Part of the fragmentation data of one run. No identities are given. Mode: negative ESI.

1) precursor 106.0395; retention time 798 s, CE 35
106.040 100
65.013 14
64.018 9
63.961 8
78.985 6
62.050 3

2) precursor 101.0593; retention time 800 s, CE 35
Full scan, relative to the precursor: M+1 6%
101.059 100
60.992 31
56.994 8
73.028 3
60.008 3
58.028 3
57.033 1
73.039 1
73.995 1
72.992 1
99.042 1
59.012 1
69.955 1

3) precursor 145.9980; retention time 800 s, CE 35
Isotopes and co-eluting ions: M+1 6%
65.997 100
145.998 41
102.008 11
59.012 4
87.007 4
67.000 2
84.052 2
88.011 1
102.033 1
129.018 1
118.003 1
118.029 1
74.023 1
90.008 1

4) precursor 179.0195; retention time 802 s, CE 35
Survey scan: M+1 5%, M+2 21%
65.013 100
109.003 84
65.997 54
136.014 49
108.019 19
179.022 11
152.008 5
93.008 5
161.993 4
87.007 4
161.044 3
126.008 2
137.017 2
110.006 1

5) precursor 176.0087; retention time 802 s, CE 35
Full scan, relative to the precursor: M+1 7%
176.009 100
121.003 81
77.013 46
148.998 27
105.008 9
133.003 6
90.008 5
65.997 3
149.982 3
122.006 2
105.992 2
167.992 2
78.957 1
121.986 1

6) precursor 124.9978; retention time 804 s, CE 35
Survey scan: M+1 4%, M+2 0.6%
124.998 100
62.888 1
111.940 1
70.879 1

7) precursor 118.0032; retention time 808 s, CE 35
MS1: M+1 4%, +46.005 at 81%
118.003 100
65.997 7
74.031 2
74.023 2
73.028 2
94.991 1
59.012 1
91.028 1
72.008 1
106.111 1

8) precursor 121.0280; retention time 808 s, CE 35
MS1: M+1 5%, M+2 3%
121.028 100
65.997 22
94.992 12
93.033 9
94.028 6
76.038 1
66.033 1
79.956 1

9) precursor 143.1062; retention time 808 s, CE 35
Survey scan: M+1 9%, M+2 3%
143.106 100
99.044 8
100.002 7
99.924 5
99.080 4
125.059 4
73.028 4
83.049 3
59.012 2
97.065 2
87.007 2
89.013 2
100.039 1
113.023 1

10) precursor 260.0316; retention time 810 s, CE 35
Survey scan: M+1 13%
190.014 100
217.025 37
206.009 3
260.032 2

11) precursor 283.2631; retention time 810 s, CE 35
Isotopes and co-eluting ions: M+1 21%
283.263 100
256.037 5
190.014 1
135.944 1
229.027 1
166.053 1

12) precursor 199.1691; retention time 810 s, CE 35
199.169 100
181.998 33
155.106 18
126.008 10
154.003 7
173.009 5
172.013 4
137.095 3
102.008 3
117.008 3
154.958 3
183.001 3
171.006 3
112.002 2

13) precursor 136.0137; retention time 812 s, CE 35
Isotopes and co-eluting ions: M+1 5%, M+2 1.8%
136.014 100
65.997 82
65.013 40
93.008 14
109.941 11
109.003 8
67.000 1
64.005 1

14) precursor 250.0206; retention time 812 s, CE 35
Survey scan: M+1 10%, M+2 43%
180.004 100
180.029 40
109.003 17
166.053 15
207.015 13
93.008 8
136.998 8
206.010 8
222.052 7
207.041 7
136.014 5
214.925 5
133.998 4
108.019 4

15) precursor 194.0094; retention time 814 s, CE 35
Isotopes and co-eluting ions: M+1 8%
65.997 100
194.009 76
102.008 47
166.014 4
142.003 3
164.011 3
118.003 2
128.011 2
149.993 2
124.003 2
140.011 1
176.928 1
90.008 1
151.013 1

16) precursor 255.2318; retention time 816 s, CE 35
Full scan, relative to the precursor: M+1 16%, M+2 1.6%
255.232 100
254.919 1
255.287 1

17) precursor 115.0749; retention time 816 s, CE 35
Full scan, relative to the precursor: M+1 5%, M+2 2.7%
115.075 100
71.049 27
59.012 7
74.992 4
97.028 4
72.044 3
98.023 3
71.012 3
74.023 2
89.013 1
73.028 1
73.039 1
87.055 1
97.039 1

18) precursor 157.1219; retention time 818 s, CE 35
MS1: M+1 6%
157.122 100
102.008 23
130.003 7
90.970 7
113.059 5
113.096 2
83.012 1
65.013 1
74.993 1
129.054 1
97.064 1
87.043 1
139.075 1
114.090 1

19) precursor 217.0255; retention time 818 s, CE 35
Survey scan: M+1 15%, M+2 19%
190.014 100
217.026 26
191.018 2
198.904 2
161.993 1
114.008 1
189.986 1

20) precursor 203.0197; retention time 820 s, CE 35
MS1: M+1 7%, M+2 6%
176.009 100
133.003 36
121.003 33
77.013 25
148.998 23
105.008 13
89.013 4
160.014 4
148.014 4
177.013 3
132.019 3
105.992 2
65.997 2
131.011 2

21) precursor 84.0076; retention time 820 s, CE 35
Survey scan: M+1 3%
84.007 100
50.382 47
69.768 43
73.681 41
53.763 33

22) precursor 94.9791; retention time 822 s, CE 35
76.969 100
94.979 71
77.968 2

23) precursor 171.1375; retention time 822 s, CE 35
171.138 100
144.019 19
127.075 14
127.111 9
153.090 6
111.080 6
142.964 5
96.958 4
89.013 4
145.002 3
109.064 3
100.986 3
59.012 3
130.086 2

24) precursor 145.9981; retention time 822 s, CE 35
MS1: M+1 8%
65.997 100
145.998 47
102.008 12
67.000 4
87.007 4
59.012 3
61.987 3
74.023 2
85.028 2
119.007 2
129.018 2
102.033 2
88.010 1
118.028 1

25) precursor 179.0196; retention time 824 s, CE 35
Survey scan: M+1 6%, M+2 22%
65.013 100
109.003 83
65.997 55
136.014 48
108.019 18
179.022 9
152.009 6
93.008 5
161.993 4
87.007 4
161.044 3
126.008 3
110.006 3
64.005 1

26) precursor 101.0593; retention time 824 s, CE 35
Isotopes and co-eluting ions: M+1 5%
101.059 100
60.992 29
56.994 7
73.028 3
58.028 2
57.033 2
60.008 2
72.992 1
73.039 1
99.041 1
73.995 1
59.012 1

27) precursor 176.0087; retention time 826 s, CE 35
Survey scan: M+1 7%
176.009 100
121.003 74
77.013 44
148.998 29
133.003 6
105.008 6
90.008 6
65.997 5
149.982 4
121.987 3
78.958 2
122.006 2
167.993 2
148.013 2

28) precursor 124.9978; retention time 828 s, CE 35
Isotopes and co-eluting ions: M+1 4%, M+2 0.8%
124.998 100
81.008 1
54.898 1

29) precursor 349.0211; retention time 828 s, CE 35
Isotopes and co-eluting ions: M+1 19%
165.019 100
349.020 29
294.016 22
293.032 13
321.027 11
266.021 10
190.014 8
157.014 7
206.010 5
180.030 2
279.028 2
241.026 2
217.026 1
278.021 1

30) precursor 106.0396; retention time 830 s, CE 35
106.040 100
65.013 18
64.018 5
78.985 4
63.961 3
87.905 3
66.089 3
80.026 2

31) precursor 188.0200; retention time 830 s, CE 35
118.003 100
161.009 48
160.014 19
65.013 19
65.997 15
117.008 12
148.960 8
144.019 6
145.014 6
117.019 6
125.096 4
90.008 4
139.937 4
119.006 4

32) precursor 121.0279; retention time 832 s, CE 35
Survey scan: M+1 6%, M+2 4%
121.028 100
65.997 17
94.992 11
93.033 9
94.028 6
76.038 1
79.956 1
66.033 1
97.111 1

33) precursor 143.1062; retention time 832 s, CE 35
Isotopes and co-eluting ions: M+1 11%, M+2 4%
143.106 100
100.003 8
99.044 7
125.060 3
99.080 3
99.924 3
73.028 3
87.007 3
97.064 2
83.049 2
113.023 2
100.039 1
59.012 1
85.028 1

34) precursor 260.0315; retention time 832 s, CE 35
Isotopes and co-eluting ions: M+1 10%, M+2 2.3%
190.014 100
217.026 38
206.009 2
260.031 2

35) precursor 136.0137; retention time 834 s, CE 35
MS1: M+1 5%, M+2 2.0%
136.014 100
65.997 82
65.013 38
109.940 17
93.008 12
109.003 6
67.000 1

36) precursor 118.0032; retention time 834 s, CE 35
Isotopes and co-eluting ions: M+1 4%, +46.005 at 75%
118.003 100
65.997 9
74.023 3
74.031 2
94.991 2
72.008 1
59.012 1
100.924 1
78.958 1
73.028 1
50.041 1

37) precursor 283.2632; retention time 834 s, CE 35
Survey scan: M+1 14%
283.263 100
256.037 4
190.014 1
135.944 1
229.025 1
227.022 1
166.052 1
217.025 1

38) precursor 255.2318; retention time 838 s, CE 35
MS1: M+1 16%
255.232 100
254.918 1

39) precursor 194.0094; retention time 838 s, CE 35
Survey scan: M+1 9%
65.997 100
194.009 81
102.008 45
166.015 4
142.003 3
118.003 2
164.012 2
90.008 1
124.003 1
96.008 1
123.019 1
176.894 1
128.011 1
176.928 1

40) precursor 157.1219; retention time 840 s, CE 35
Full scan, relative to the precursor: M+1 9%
157.122 100
102.008 22
90.970 8
113.059 7
130.003 6
113.095 1
83.012 1
74.992 1
139.075 1
97.064 1
65.013 1
87.044 1
129.054 1
85.064 1

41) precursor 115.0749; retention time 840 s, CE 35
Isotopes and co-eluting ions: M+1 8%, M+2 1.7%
115.075 100
71.049 25
59.012 5
74.992 4
97.028 4
98.023 3
72.044 3
74.023 2
71.012 2
89.013 2
87.055 1
73.028 1
72.052 1
97.039 1

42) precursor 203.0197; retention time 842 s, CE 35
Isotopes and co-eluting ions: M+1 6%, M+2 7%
176.009 100
133.003 37
121.003 31
148.998 24
77.013 23
105.008 13
89.013 5
160.014 4
148.014 4
132.019 3
177.013 2
65.997 2
105.992 2
131.011 1

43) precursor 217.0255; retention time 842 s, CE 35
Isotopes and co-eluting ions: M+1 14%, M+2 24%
190.015 100
217.025 24
191.018 2
161.993 2
189.987 1
198.904 1

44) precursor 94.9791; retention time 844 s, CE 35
76.969 100
94.979 70
77.968 1

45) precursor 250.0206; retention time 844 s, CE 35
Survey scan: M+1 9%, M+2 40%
180.004 100
180.029 29
166.053 17
109.003 17
207.015 14
93.008 10
136.998 10
206.010 7
222.052 7
207.041 6
136.014 6
133.998 5
152.009 4
108.019 4

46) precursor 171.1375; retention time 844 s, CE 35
171.138 100
144.019 18
127.075 16
127.111 8
153.090 8
111.080 6
96.958 3
145.003 3
130.086 3
100.986 3
89.013 3
65.997 3
142.964 2
59.012 2

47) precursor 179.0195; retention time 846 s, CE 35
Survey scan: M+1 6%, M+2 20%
65.013 100
109.003 77
65.997 49
136.014 47
108.019 18
179.022 8
152.009 6
161.044 5
93.008 5
87.007 4
161.993 4
126.008 2
110.006 2
64.005 1

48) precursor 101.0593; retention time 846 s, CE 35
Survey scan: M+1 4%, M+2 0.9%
101.059 100
60.992 28
56.994 9
73.028 3
58.028 2
60.008 2
57.033 1
72.992 1
99.041 1
73.995 1
73.916 1

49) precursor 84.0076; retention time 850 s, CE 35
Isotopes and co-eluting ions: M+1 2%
84.007 100
76.061 28
70.270 27
65.295 27
70.056 26
70.709 26

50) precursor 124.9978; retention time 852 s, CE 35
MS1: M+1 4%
124.998 100
81.008 1
107.004 1
111.110 1

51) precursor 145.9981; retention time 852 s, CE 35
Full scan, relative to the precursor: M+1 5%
65.997 100
145.998 48
102.008 9
87.007 4
59.012 3
74.023 2
84.052 2
67.000 2
119.006 2
102.033 2
118.028 1
85.028 1
116.034 1
98.023 1

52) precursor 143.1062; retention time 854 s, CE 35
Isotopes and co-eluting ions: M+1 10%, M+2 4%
143.106 100
99.044 7
100.003 6
99.080 4
99.924 3
125.059 3
73.028 3
97.064 2
87.007 2
59.012 2
83.049 2
100.039 2
71.049 1
89.013 1

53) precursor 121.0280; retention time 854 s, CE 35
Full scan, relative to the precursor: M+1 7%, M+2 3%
121.028 100
65.997 17
94.992 15
93.033 10
94.028 6
66.033 2
79.956 1
76.038 1

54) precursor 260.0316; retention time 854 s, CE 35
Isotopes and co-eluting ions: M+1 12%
190.014 100
217.026 38
260.032 2
158.924 2
206.010 2

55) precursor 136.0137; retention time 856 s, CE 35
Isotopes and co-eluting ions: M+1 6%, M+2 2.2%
136.014 100
65.997 85
65.013 40
109.940 22
93.008 11
109.003 6
67.000 1

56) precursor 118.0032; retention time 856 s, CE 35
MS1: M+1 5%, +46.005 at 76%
118.003 100
65.997 8
78.957 5
74.023 4
74.031 2
94.991 2
73.028 1
59.012 1
72.008 1
90.090 1
51.012 1

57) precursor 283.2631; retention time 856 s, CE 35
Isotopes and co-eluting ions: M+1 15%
283.263 100
256.037 5
78.958 3
135.944 1
166.053 1
229.026 1
109.940 1

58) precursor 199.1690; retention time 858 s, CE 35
199.169 100
181.998 34
155.106 16
126.008 8
154.003 5
117.008 4
173.009 4
157.014 3
102.008 3
172.013 3
137.095 3
172.026 2
153.019 2
154.958 2

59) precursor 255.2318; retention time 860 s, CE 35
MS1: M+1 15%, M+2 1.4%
255.232 100
254.918 1
255.288 1

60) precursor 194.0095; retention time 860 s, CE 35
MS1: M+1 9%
65.997 100
194.009 83
102.008 46
166.015 4
142.003 4
164.012 2
124.002 2
90.008 2
118.003 2
149.993 2
124.014 2
67.000 1
128.011 1
176.927 1

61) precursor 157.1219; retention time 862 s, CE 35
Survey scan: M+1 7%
157.122 100
102.008 24
90.970 7
113.059 7
130.003 6
113.096 2
65.013 1
83.012 1
129.054 1
87.044 1
97.064 1
74.992 1
139.074 1
59.012 1

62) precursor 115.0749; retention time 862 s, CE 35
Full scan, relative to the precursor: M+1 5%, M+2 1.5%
115.075 100
71.049 25
59.012 5
71.012 4
97.028 3
74.992 3
98.023 3
74.023 3
72.044 2
89.013 1
87.055 1
73.028 1
97.040 1
73.039 1

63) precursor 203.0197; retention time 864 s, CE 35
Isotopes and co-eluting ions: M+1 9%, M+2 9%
176.009 100
133.003 33
121.003 31
77.013 23
148.998 23
105.008 13
160.014 6
89.013 6
148.014 4
132.019 4
203.019 2
65.997 2
105.992 2
177.012 2

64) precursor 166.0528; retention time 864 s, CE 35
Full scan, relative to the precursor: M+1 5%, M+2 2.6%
166.053 100
79.956 31
80.964 2
90.008 2
68.994 1
138.001 1
150.008 1
65.997 1
97.003 1
121.003 1

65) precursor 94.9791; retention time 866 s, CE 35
76.969 100
94.979 68
77.968 1

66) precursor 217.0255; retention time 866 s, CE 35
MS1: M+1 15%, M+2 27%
190.014 100
217.026 25
161.993 2
198.904 2
191.017 1

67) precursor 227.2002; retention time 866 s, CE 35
227.201 100
172.014 6
183.030 6
128.939 6
201.004 5
198.017 5
156.030 5
157.998 4
200.008 4
184.026 3
102.008 3
209.010 2
199.025 2
128.024 2

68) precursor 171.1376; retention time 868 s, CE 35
171.138 100
144.019 16
127.075 15
127.111 8
153.090 8
111.080 5
96.959 4
130.086 3
100.986 3
89.013 3
142.964 3
145.003 2
145.014 2
65.997 2

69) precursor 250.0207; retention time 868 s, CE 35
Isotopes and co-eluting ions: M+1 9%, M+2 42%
180.004 100
180.029 28
109.003 17
166.053 14
207.015 11
136.998 8
222.053 8
93.008 7
206.009 7
207.041 6
136.013 6
133.998 4
108.019 4
214.925 4

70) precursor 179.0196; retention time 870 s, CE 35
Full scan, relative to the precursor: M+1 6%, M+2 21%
65.013 100
109.003 81
65.997 55
136.014 52
108.019 17
179.022 9
161.044 5
93.008 5
152.008 4
87.007 4
161.993 4
110.006 2
126.008 2
64.005 1

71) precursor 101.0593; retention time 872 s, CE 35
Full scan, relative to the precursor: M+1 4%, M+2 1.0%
101.059 100
60.992 28
56.994 10
73.028 3
58.028 2
60.008 1
99.041 1
57.033 1
73.995 1
59.012 1
73.039 1

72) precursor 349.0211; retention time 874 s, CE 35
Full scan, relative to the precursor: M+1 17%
165.019 100
349.020 28
294.016 23
293.032 13
266.021 11
321.026 9
190.014 8
157.014 7
206.010 5
180.030 2
241.025 2
279.030 2
278.020 1
217.026 1

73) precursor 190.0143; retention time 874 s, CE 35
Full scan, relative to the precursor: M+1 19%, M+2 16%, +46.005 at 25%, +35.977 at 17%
190.014 100
114.008 2
111.007 2
136.014 2
164.009 2
65.997 2
136.997 1
90.970 1
149.962 1
183.179 1
162.121 1

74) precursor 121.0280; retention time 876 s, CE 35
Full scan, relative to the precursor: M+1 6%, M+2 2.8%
121.028 100
65.997 17
94.992 17
93.033 11
94.028 7
76.038 1
66.033 1
94.034 1
79.956 1
71.032 1
97.029 1
61.971 1

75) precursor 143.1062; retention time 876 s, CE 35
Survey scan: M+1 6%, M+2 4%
143.106 100
100.002 7
99.044 6
99.080 4
99.924 3
73.028 3
83.049 3
125.060 2
87.007 2
59.012 2
89.013 2
97.064 2
57.033 1
71.049 1

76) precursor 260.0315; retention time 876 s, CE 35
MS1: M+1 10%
190.014 100
217.026 38
260.032 2
206.009 2

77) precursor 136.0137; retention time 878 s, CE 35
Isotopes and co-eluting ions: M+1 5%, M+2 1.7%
136.014 100
65.997 80
65.013 37
109.941 27
93.008 12
109.003 6
67.000 2

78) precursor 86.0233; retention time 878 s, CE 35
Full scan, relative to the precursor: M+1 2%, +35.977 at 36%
86.023 100
59.012 2
74.905 1
73.091 1
60.053 1

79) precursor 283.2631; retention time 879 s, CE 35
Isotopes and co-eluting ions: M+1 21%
283.263 100
256.037 4
135.944 1
190.014 1
192.925 1
229.026 1
78.957 1

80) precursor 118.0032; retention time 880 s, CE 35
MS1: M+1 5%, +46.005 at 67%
118.003 100
65.997 8
74.031 3
74.023 2
59.012 2
94.992 2
78.958 1
73.028 1
72.008 1
97.911 1
87.061 1

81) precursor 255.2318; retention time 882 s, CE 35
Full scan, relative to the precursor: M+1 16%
255.232 100
254.918 1
255.287 1

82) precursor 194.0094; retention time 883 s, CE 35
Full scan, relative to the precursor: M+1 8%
65.997 100
194.009 93
102.008 48
166.015 4
142.003 4
164.011 3
118.003 2
124.003 2
149.993 2
128.011 2
124.014 2
90.008 1
140.011 1
176.928 1

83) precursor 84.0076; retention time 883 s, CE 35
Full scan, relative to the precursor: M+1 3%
84.007 100
67.091 34
62.076 32
60.973 29

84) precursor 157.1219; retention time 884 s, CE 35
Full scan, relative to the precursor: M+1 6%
157.122 100
102.008 20
90.970 8
113.059 6
130.003 6
113.096 1
65.013 1
139.074 1
87.044 1
83.012 1
74.992 1
59.012 1
114.091 1
129.055 1

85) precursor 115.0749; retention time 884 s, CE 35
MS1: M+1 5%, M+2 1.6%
115.075 100
71.049 22
59.012 5
74.992 4
74.023 3
71.012 3
97.028 3
72.044 2
98.023 2
89.013 1
73.039 1
97.039 1
73.028 1
69.033 1

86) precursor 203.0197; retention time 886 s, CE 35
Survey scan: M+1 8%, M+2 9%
176.009 100
133.003 34
121.003 28
148.998 23
77.013 23
105.008 13
160.014 7
89.013 7
132.019 4
148.014 3
65.997 2
177.013 2
203.020 2
131.011 2

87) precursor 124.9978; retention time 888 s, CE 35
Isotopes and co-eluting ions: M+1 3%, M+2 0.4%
124.998 100
81.008 1

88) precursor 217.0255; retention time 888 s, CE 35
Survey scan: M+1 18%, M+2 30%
190.014 100
217.026 26
198.904 2
161.993 2
191.018 1
114.008 1

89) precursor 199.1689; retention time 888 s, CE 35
199.169 100
181.998 28
155.106 13
126.008 8
154.003 6
102.008 4
172.014 3
172.026 2
154.958 2
173.009 2
137.096 2
145.014 2
117.008 2
171.006 2

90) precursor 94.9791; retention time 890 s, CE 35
76.969 100
94.979 65
77.968 2

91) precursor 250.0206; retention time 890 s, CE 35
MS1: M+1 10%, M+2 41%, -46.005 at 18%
180.004 100
180.029 29
109.003 18
166.053 15
207.015 12
93.008 8
136.998 8
222.052 7
206.010 7
207.042 6
136.014 6
214.925 5
133.998 5
108.019 4

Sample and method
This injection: blank injection
MassIVE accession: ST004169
